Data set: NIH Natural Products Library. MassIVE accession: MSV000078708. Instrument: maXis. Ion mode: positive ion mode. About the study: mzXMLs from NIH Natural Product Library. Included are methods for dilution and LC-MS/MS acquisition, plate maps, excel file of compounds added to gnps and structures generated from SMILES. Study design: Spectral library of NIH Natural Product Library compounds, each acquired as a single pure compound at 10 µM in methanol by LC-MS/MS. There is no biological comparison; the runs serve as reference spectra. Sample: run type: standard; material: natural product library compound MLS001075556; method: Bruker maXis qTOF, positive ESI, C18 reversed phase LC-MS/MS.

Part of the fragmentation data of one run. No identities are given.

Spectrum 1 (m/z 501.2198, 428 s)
115.971=51
122.901=24
142.932=63
158.962=100
171.021=58
177.071=20
184.864=40
207.135=54
237.947=37
268.824=35
288.909=36
305.160=40
306.946=14
347.067=43
355.651=53
356.331=45
379.043=24
461.740=57
463.187=48
481.361=20
492.026=20
493.444=52
494.351=19
497.187=18
498.430=42
499.360=42

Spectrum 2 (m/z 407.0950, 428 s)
99.938=3
105.034=14
125.902=11
133.027=54
133.117=4
133.175=7
134.030=11
160.965=6
163.040=100
164.043=19
166.027=7
177.052=10
181.046=15
182.923=4
267.329=5
283.093=9
387.177=7
389.168=7
391.186=3

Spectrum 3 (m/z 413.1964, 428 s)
98.963=98
115.082=46
135.113=69
160.161=67
184.896=54
221.000=60
251.247=10
297.277=79
298.266=77
301.109=56
334.095=77
365.226=58
373.192=71
382.932=42
391.379=77
396.454=100

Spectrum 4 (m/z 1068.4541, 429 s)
225.104=6
313.201=5
374.230=5
385.046=5
420.172=5
447.904=6
474.972=5
478.448=5
504.299=5
512.809=5
536.135=7
537.397=10
538.407=7
551.451=5
553.255=100
553.364=21
553.734=6
554.262=36
554.374=12
554.441=8
555.265=14
556.397=5
601.758=6
688.783=7
713.509=7
809.169=5
964.730=6
1063.316=6

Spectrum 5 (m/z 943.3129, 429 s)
149.044=20
179.849=25
217.921=32
226.942=19
227.068=24
229.078=15
245.902=34
369.816=25
379.911=24
384.940=20
427.247=18
428.235=33
522.031=26
536.859=24
537.390=54
537.514=29
537.837=18
538.396=100
539.405=18
540.396=15
544.699=22
622.299=16
634.452=21
634.939=31
699.958=17
923.702=34
935.547=16
940.503=20

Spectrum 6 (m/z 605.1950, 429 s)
134.995=14
149.056=12
162.928=10
178.004=15
178.998=8
180.918=13
208.914=10
223.004=11
265.954=7
267.960=11
275.126=9
282.149=10
295.160=10
373.111=11
444.213=9
463.217=10
463.303=10
473.368=10
537.398=57
538.392=10
539.407=10
539.449=10
540.082=9
598.905=8
601.734=15
603.316=9
603.405=100
603.497=11

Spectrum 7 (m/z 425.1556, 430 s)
187.218=9
217.196=82
252.136=100
262.099=74
311.292=91
361.235=61
380.377=46

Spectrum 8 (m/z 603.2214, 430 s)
144.086=17
158.964=16
182.993=10
185.108=11
186.888=12
194.992=13
197.010=14
214.982=17
233.175=16
245.160=18
251.031=10
269.942=15
310.141=14
344.000=18
373.819=15
416.195=13
427.893=16
435.286=16
483.385=12
487.401=13
531.784=14
537.392=100
538.398=38
539.380=13
557.393=11
557.538=11
557.642=16
601.460=25

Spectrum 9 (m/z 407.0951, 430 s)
105.033=31
163.039=100
181.049=24
186.880=27
198.006=21
210.122=35
211.112=20
231.970=19
248.214=31
251.170=22
363.300=29
399.058=3

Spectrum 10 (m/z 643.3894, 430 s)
121.012=41
122.006=33
122.989=37
134.998=40
137.009=77
143.012=47
153.001=35
155.017=49
171.021=33
180.953=38
191.126=30
215.131=52
239.737=41
255.227=33
283.262=100
283.284=39
311.306=46
325.841=32
381.150=41
392.316=42
465.726=34
471.288=49
535.978=31
537.387=54
564.014=32
572.745=32
641.394=31
641.430=34

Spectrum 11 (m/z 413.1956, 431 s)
104.093=81
135.035=55
143.046=81
155.029=100
156.064=57
193.096=68
197.779=55
209.084=79
211.031=77
211.885=66
233.994=72
246.971=58
261.188=75
269.004=53
279.106=68
287.106=85
287.845=62
290.196=89
297.140=49
297.278=55
301.209=77
310.306=72
315.181=47
324.162=81
352.158=53
392.348=55
396.419=53
410.345=79

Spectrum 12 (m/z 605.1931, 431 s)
128.962=18
133.012=19
179.004=18
180.978=22
223.168=19
249.080=12
250.134=27
327.828=17
331.144=10
340.668=20
372.381=10
385.276=11
389.236=18
439.161=14
449.236=11
463.033=9
531.221=14
537.394=71
537.478=21
538.355=15
538.390=60
538.425=25
538.465=15
539.398=21
553.336=10
601.661=24
602.398=17
603.397=100
